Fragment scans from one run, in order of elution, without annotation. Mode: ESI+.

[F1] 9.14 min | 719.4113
big peaks (> 33 %): 186.998, 228.985, 266.904, 268.997, 392.984, 441.239, 455.837, 474.209, 475.198, 716.952

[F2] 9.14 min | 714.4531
big peaks (> 33 %): 307.131, 473.193
mid-size peaks (8–33 %): 159.079, 186.999, 269.010, 325.142, 455.183, 474.193, 529.256, 609.402

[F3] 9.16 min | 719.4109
big peaks (> 33 %): 90.080, 104.998, 106.949, 187.000, 228.986, 265.165, 268.994, 282.948, 335.980, 393.000

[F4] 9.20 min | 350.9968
big peaks (> 33 %): 104.991, 184.890, 186.997
mid-size peaks (8–33 %): 81.073, 105.990, 144.985, 185.885, 186.882, 203.901, 269.000

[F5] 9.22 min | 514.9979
big peaks (> 33 %): 104.992, 186.995, 268.998
mid-size peaks (8–33 %): 55.029, 128.955, 129.994, 207.225, 269.999, 271.003, 351.001

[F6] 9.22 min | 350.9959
big peaks (> 33 %): 104.991, 184.890, 186.997
mid-size peaks (8–33 %): 64.024, 185.892, 207.884, 247.894, 268.994
small peaks (≤ 8 %): 244.074, 266.892

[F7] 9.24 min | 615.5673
big peaks (> 33 %): 184.889, 186.993, 193.132, 201.116, 226.880, 308.890, 369.000, 371.164, 372.171, 453.173

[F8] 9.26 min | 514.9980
big peaks (> 33 %): 104.990, 184.892, 186.996, 269.000
mid-size peaks (8–33 %): 161.022, 188.005, 228.980, 266.896, 291.880, 331.001

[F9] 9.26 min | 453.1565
big peaks (> 33 %): 371.162
mid-size peaks (8–33 %): 104.988, 181.941, 187.941, 250.890, 263.234, 268.995, 372.161, 373.163, 389.174

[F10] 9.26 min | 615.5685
big peaks (> 33 %): 184.891, 371.164, 453.162
mid-size peaks (8–33 %): 186.992, 226.884, 228.983, 284.998, 332.997, 372.162, 539.827

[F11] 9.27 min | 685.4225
big peaks (> 33 %): 228.981, 269.000, 496.277, 497.276, 553.342, 608.410, 609.391, 620.929, 665.448, 682.682

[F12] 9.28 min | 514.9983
big peaks (> 33 %): 104.992, 186.995, 269.002
mid-size peaks (8–33 %): 184.894, 184.984, 254.982, 256.063, 266.896, 267.898, 322.854

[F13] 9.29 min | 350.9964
big peaks (> 33 %): 104.991, 186.995
mid-size peaks (8–33 %): 158.195, 184.891, 187.032, 268.994
small peaks (≤ 8 %): 109.150, 147.114, 150.122, 270.011

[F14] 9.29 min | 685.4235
big peaks (> 33 %): 268.995, 371.177, 495.281, 496.263, 497.278, 552.336, 553.337, 585.527, 665.468, 683.433

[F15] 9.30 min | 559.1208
big peaks (> 33 %): 186.999, 210.037, 223.068, 225.060, 269.000, 301.058, 356.066, 357.068, 358.070, 373.103

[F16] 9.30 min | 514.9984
big peaks (> 33 %): 104.991, 184.888, 186.996, 268.999
mid-size peaks (8–33 %): 104.941, 105.994, 144.079, 266.885, 289.893, 295.018

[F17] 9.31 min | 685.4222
big peaks (> 33 %): 104.996, 130.958, 294.929, 357.145, 371.165, 496.264, 497.274, 498.280, 665.445, 676.503

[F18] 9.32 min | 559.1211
big peaks (> 33 %): 223.066, 225.066, 266.896, 286.009, 287.008, 299.063, 302.062, 355.074, 357.071, 375.084

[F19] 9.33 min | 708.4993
big peaks (> 33 %): 495.267, 551.327, 607.391, 663.455, 664.459
mid-size peaks (8–33 %): 439.202, 496.270, 552.330, 608.393, 609.398

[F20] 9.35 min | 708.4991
big peaks (> 33 %): 495.267, 551.327, 552.332, 607.391, 608.393, 663.454, 664.457
mid-size peaks (8–33 %): 439.205, 496.270, 665.464

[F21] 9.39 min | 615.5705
big peaks (> 33 %): 167.189, 186.995, 224.086, 269.002, 312.343, 357.075, 371.160, 372.167, 403.983, 613.459

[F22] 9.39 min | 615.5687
big peaks (> 33 %): 184.887, 228.986, 266.895, 267.019, 269.002, 302.068, 349.103, 371.160, 372.166, 613.558

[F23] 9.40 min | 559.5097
big peaks (> 33 %): 559.515
mid-size peaks (8–33 %): 104.992, 209.038, 228.987, 229.148, 268.993, 313.870, 315.196, 473.347, 517.346

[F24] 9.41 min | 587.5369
big peaks (> 33 %): 152.972, 184.888, 184.908, 187.005, 234.986, 270.000, 300.322, 357.186, 372.177, 442.896

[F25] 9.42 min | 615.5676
big peaks (> 33 %): 169.068, 184.883, 186.994, 242.857, 269.001, 301.216, 328.973, 357.073, 371.163, 385.226

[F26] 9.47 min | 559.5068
big peaks (> 33 %): 129.986, 186.996, 228.980, 228.987, 246.999, 253.977, 268.994, 371.155, 539.887, 557.443

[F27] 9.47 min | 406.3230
big peaks (> 33 %): 360.326
mid-size peaks (8–33 %): 104.994, 151.975, 162.996, 180.977, 184.889, 185.884, 201.896, 361.325, 362.333

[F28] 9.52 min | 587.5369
big peaks (> 33 %): 186.997, 268.989, 283.279, 368.829, 381.287, 526.289, 527.873, 573.301, 583.607, 585.848

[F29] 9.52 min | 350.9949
big peaks (> 33 %): 104.992, 186.996
mid-size peaks (8–33 %): 184.107, 184.887, 184.977, 208.996, 269.004, 270.014, 349.197, 349.286

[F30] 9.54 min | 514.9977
big peaks (> 33 %): 104.992, 186.998
mid-size peaks (8–33 %): 184.895, 184.985, 227.802, 264.905, 266.899, 266.980, 269.003, 496.030

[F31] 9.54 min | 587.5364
big peaks (> 33 %): 130.161, 186.998, 240.817, 261.987, 269.001, 282.955, 361.941, 543.330, 549.876, 585.559

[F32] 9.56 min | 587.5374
big peaks (> 33 %): 153.048, 187.002, 239.156, 274.977, 280.015, 282.282, 321.234, 355.930, 467.406, 570.988

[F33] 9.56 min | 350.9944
big peaks (> 33 %): 104.992, 184.892, 186.996
mid-size peaks (8–33 %): 48.004, 128.954, 184.985, 185.893, 268.996, 296.910, 307.167

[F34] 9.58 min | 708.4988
big peaks (> 33 %): 495.268, 551.329, 552.334, 607.390, 608.398, 663.452, 664.458
mid-size peaks (8–33 %): 439.207, 496.273, 609.397

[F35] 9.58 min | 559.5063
big peaks (> 33 %): 151.968, 179.135, 184.889, 187.000, 204.034, 226.872, 336.935, 399.258, 499.317, 516.995

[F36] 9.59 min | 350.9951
big peaks (> 33 %): 104.991, 184.891, 186.998
mid-size peaks (8–33 %): 81.895, 129.986, 142.940, 184.990, 269.000, 278.218, 349.193

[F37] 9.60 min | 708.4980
big peaks (> 33 %): 495.267, 551.327, 607.393, 608.392, 663.453
mid-size peaks (8–33 %): 439.203, 496.271, 552.335, 664.462, 665.459

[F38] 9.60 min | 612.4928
big peaks (> 33 %): 267.008, 281.055, 282.281, 299.309, 300.063, 309.330, 310.314, 355.076, 565.567, 596.481

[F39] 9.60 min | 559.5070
big peaks (> 33 %): 129.987, 186.998, 228.979, 261.131, 276.962, 369.000, 371.169, 433.207, 450.785, 518.348

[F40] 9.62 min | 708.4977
big peaks (> 33 %): 495.267, 496.272, 551.330, 552.331, 607.391, 608.394, 663.455, 664.459
mid-size peaks (8–33 %): 439.205, 665.460

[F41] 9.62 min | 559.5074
big peaks (> 33 %): 184.985, 186.994, 205.158, 228.990, 298.107, 315.263, 332.885, 346.788, 518.330, 557.432

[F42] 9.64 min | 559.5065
big peaks (> 33 %): 559.512
mid-size peaks (8–33 %): 65.058, 106.965, 114.130, 133.090, 184.887, 228.984, 244.951, 250.009, 557.431

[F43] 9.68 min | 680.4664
big peaks (> 33 %): 495.265, 551.329, 552.328, 607.393, 663.454, 664.447
mid-size peaks (8–33 %): 496.273, 608.397, 609.398, 665.459

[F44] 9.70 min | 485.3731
big peaks (> 33 %): 104.992, 129.986, 184.891, 186.993, 259.297, 264.892, 303.869, 385.167, 447.734, 483.329

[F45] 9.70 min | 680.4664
big peaks (> 33 %): 495.263, 551.329, 552.333, 607.391, 663.455
mid-size peaks (8–33 %): 269.001, 439.205, 496.270, 608.395, 664.459

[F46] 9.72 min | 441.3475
big peaks (> 33 %): 104.988, 140.106, 150.140, 160.075, 357.152, 358.156, 361.329, 385.183, 404.228, 422.313

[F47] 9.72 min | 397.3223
big peaks (> 33 %): 104.986, 129.993, 185.193, 185.889, 230.937, 282.286, 312.326, 350.331, 351.195, 382.184

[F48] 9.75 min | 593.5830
big peaks (> 33 %): 186.993, 269.006, 310.314, 327.344
mid-size peaks (8–33 %): 184.889, 284.817, 311.317, 314.956, 322.997, 328.334

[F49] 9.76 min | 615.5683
big peaks (> 33 %): 188.004, 222.088, 227.877, 228.986, 266.894, 269.001, 284.834, 311.321, 371.146, 613.443

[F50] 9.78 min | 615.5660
big peaks (> 33 %): 142.964, 186.996, 197.230, 227.201, 227.222, 266.999, 308.895, 326.825, 346.791, 467.190

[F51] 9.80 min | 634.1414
big peaks (> 33 %): 225.068, 355.069, 356.072, 634.146
mid-size peaks (8–33 %): 223.087, 226.056, 227.044, 284.046, 357.064, 359.071

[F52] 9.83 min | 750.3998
big peaks (> 33 %): 709.380, 710.383, 711.371
mid-size peaks (8–33 %): 151.157, 712.386, 713.402
small peaks (≤ 8 %): 269.007, 294.012, 346.882, 435.105

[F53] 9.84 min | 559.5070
big peaks (> 33 %): 184.890, 226.079, 283.041, 353.673, 393.729, 398.324, 418.150, 516.290, 527.917, 557.498

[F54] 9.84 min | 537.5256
big peaks (> 33 %): 282.281
mid-size peaks (8–33 %): 184.889, 281.297, 283.286, 299.308
small peaks (≤ 8 %): 104.992, 129.983, 254.254, 269.008, 300.310

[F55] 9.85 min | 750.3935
big peaks (> 33 %): 709.379, 710.387, 711.378
mid-size peaks (8–33 %): 268.997, 712.379
small peaks (≤ 8 %): 156.094, 435.997, 676.669, 711.499, 713.371

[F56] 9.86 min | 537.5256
big peaks (> 33 %): 282.281
mid-size peaks (8–33 %): 281.297, 283.284, 299.307
small peaks (≤ 8 %): 184.889, 186.997, 293.998

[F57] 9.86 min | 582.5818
big peaks (> 33 %): 282.280, 299.308
mid-size peaks (8–33 %): 281.298, 283.282, 300.310, 537.539, 538.547
small peaks (≤ 8 %): 133.099, 186.996

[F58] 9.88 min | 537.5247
big peaks (> 33 %): 282.282
mid-size peaks (8–33 %): 281.297, 283.284, 299.311, 300.315
small peaks (≤ 8 %): 301.331, 310.323, 519.534

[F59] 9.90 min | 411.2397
big peaks (> 33 %): 329.243
mid-size peaks (8–33 %): 184.894, 240.148, 310.127, 329.296, 330.251, 333.034, 343.140, 369.128, 371.159

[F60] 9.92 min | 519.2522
big peaks (> 33 %): 307.113, 363.172, 364.179, 419.236
mid-size peaks (8–33 %): 184.891, 251.046, 308.112, 504.244, 517.073, 517.360

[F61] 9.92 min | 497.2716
big peaks (> 33 %): 310.124, 385.129, 385.157, 410.122, 420.240, 441.215, 441.278, 442.223, 477.399, 494.562

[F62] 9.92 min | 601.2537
big peaks (> 33 %): 519.262, 520.266
mid-size peaks (8–33 %): 521.270
small peaks (≤ 8 %): 563.344, 598.382

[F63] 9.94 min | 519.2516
big peaks (> 33 %): 307.111, 363.174
mid-size peaks (8–33 %): 184.894, 251.050, 308.108, 364.174, 365.176, 419.235, 420.239, 475.302

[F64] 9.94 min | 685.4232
big peaks (> 33 %): 519.261, 520.264
mid-size peaks (8–33 %): 496.272
small peaks (≤ 8 %): 144.079, 174.126, 435.815, 497.294, 521.267, 553.331, 683.522

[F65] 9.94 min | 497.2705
big peaks (> 33 %): 441.218, 442.225
mid-size peaks (8–33 %): 97.062, 129.986, 186.994, 191.070, 224.873, 240.104, 309.117, 477.308

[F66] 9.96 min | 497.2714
big peaks (> 33 %): 441.217, 442.223
mid-size peaks (8–33 %): 111.120, 186.992, 245.088, 308.099, 357.145, 385.157, 419.147, 487.243

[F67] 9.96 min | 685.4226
big peaks (> 33 %): 519.262, 520.266
mid-size peaks (8–33 %): 521.272, 609.393
small peaks (≤ 8 %): 497.270, 601.274, 665.473, 682.410, 683.279, 683.524

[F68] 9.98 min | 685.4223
big peaks (> 33 %): 519.262, 520.262
mid-size peaks (8–33 %): 521.271
small peaks (≤ 8 %): 221.146, 495.273, 497.268, 553.331, 601.263, 665.465, 683.267

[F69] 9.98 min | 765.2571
big peaks (> 33 %): 519.264, 685.431
mid-size peaks (8–33 %): 102.128, 201.170, 209.907, 445.435, 520.258, 601.269, 683.256, 686.444

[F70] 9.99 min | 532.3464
big peaks (> 33 %): 144.075, 186.995, 204.984, 282.282, 284.193, 362.338, 367.199, 377.179, 419.225, 524.779

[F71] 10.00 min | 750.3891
big peaks (> 33 %): 709.380, 710.381, 711.385
mid-size peaks (8–33 %): 519.264, 712.380
small peaks (≤ 8 %): 165.125, 335.058, 501.252, 535.488, 709.310

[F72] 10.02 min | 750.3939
big peaks (> 33 %): 709.384, 710.385, 711.380
mid-size peaks (8–33 %): 712.381
small peaks (≤ 8 %): 286.990, 519.262, 693.354, 695.347, 713.393, 713.444

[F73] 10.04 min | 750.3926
big peaks (> 33 %): 709.380, 710.385, 711.383
mid-size peaks (8–33 %): 519.264, 693.339, 712.388, 713.379
small peaks (≤ 8 %): 186.989, 187.035, 340.827

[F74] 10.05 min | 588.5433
big peaks (> 33 %): 588.552
mid-size peaks (8–33 %): 160.092, 165.929, 269.005, 283.270, 326.847, 343.124, 430.246, 519.266, 531.489

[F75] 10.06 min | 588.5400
big peaks (> 33 %): 177.126, 184.892, 257.245, 324.912, 327.333, 331.874, 343.159, 407.313, 585.550, 586.477

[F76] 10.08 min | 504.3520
big peaks (> 33 %): 291.117, 347.180
mid-size peaks (8–33 %): 129.845, 235.051, 292.122, 293.117, 348.183, 403.244, 459.309
small peaks (≤ 8 %): 305.003

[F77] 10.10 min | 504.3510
big peaks (> 33 %): 235.054, 291.122, 347.181, 348.181
mid-size peaks (8–33 %): 95.049, 292.118, 321.135, 403.239, 459.305, 501.366

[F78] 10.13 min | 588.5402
big peaks (> 33 %): 144.045, 215.193, 221.140, 357.145, 371.166, 470.744, 494.560, 519.266, 585.533, 586.551

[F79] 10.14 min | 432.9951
big peaks (> 33 %): 104.990, 184.889, 187.000
mid-size peaks (8–33 %): 105.997, 129.984, 166.999, 186.831, 188.005, 233.021, 268.994

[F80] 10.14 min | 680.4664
big peaks (> 33 %): 439.204, 495.267, 496.270, 551.329, 552.332, 607.395, 608.396, 663.451, 664.461
mid-size peaks (8–33 %): 519.259

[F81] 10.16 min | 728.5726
big peaks (> 33 %): 685.435, 686.442
mid-size peaks (8–33 %): 133.085, 687.448
small peaks (≤ 8 %): 177.114, 353.221

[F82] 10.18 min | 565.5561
big peaks (> 33 %): 282.279, 299.305, 310.312
mid-size peaks (8–33 %): 129.988, 281.301, 283.285, 300.307, 309.327, 311.315, 328.331

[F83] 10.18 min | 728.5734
big peaks (> 33 %): 685.436, 686.442
mid-size peaks (8–33 %): 177.116, 687.443
small peaks (≤ 8 %): 204.916, 290.246, 645.492, 684.861, 688.448, 690.446

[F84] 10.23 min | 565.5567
big peaks (> 33 %): 282.282, 310.314
mid-size peaks (8–33 %): 184.893, 283.285, 299.304, 311.321, 321.219, 323.161, 327.334, 328.338

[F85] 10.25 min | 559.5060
big peaks (> 33 %): 557.441
small peaks (≤ 8 %): 187.005, 268.992, 282.306, 473.341, 475.195, 480.302, 557.507

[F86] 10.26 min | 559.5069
big peaks (> 33 %): 557.441
mid-size peaks (8–33 %): 116.082, 129.991, 133.085, 134.083, 221.141, 314.847, 371.157, 515.356, 519.287

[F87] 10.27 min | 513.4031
big peaks (> 33 %): 104.998, 184.892, 187.000, 268.997, 349.267
mid-size peaks (8–33 %): 133.091, 184.987, 185.893, 300.764, 428.988

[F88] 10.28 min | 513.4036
big peaks (> 33 %): 134.085, 186.999, 213.007, 226.223, 371.150, 403.265, 435.088, 503.360, 511.314, 511.346

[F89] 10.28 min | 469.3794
big peaks (> 33 %): 139.965, 184.885, 269.002, 288.099, 306.105, 312.312, 367.139, 385.180, 411.198, 467.256

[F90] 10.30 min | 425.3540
big peaks (> 33 %): 425.358
mid-size peaks (8–33 %): 183.131, 184.892, 195.130, 256.066, 343.218, 344.242, 367.234, 408.087, 423.200

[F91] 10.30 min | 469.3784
big peaks (> 33 %): 220.833, 312.112, 318.059, 349.144, 359.245, 361.234, 363.005, 386.167, 391.138, 423.372

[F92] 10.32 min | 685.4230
big peaks (> 33 %): 161.110, 177.110, 440.187, 496.247, 519.262, 553.337, 554.320, 609.393, 664.497, 665.464

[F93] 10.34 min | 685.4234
big peaks (> 33 %): 133.083, 497.278, 519.280, 520.268, 552.337, 609.415, 610.411, 665.457
mid-size peaks (8–33 %): 131.074, 608.412

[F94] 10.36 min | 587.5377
big peaks (> 33 %): 169.206, 279.906, 343.127, 373.341, 483.501, 485.011, 503.789, 528.298, 585.462, 585.534

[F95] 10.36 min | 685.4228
big peaks (> 33 %): 91.059, 291.878, 355.047, 495.282, 496.274, 519.260, 520.272, 609.395, 665.460, 683.429

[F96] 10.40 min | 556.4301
big peaks (> 33 %): 101.058, 134.034, 178.112, 186.165, 225.046, 435.847, 451.871, 453.301, 473.330, 553.451

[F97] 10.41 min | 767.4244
big peaks (> 33 %): 685.438, 686.440
mid-size peaks (8–33 %): 108.082, 129.981, 325.094, 416.351, 449.440, 544.312, 687.432, 727.527

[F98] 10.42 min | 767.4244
big peaks (> 33 %): 685.436, 686.442
mid-size peaks (8–33 %): 85.987, 103.136, 104.990, 184.882, 271.837, 678.777, 687.463, 765.545

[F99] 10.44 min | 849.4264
big peaks (> 33 %): 685.439, 686.443
mid-size peaks (8–33 %): 115.109, 129.993, 272.205, 631.591, 687.445
small peaks (≤ 8 %): 233.185, 314.220, 519.274

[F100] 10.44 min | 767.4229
big peaks (> 33 %): 685.434, 686.442
mid-size peaks (8–33 %): 451.264, 519.277, 687.445
small peaks (≤ 8 %): 108.081, 230.968, 408.297, 542.159, 742.502

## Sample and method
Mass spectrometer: impact
Preparation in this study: Sea surface water extracted on C18 or carbon solid phase; aerosol collected as sea spray; injections of 5-20 uL; reversed-phase LC on Bruker maXis Impact QTOF.
Sample: method: injection 20 uL; material: sea surface water; extract: C18 solid-phase filter
Data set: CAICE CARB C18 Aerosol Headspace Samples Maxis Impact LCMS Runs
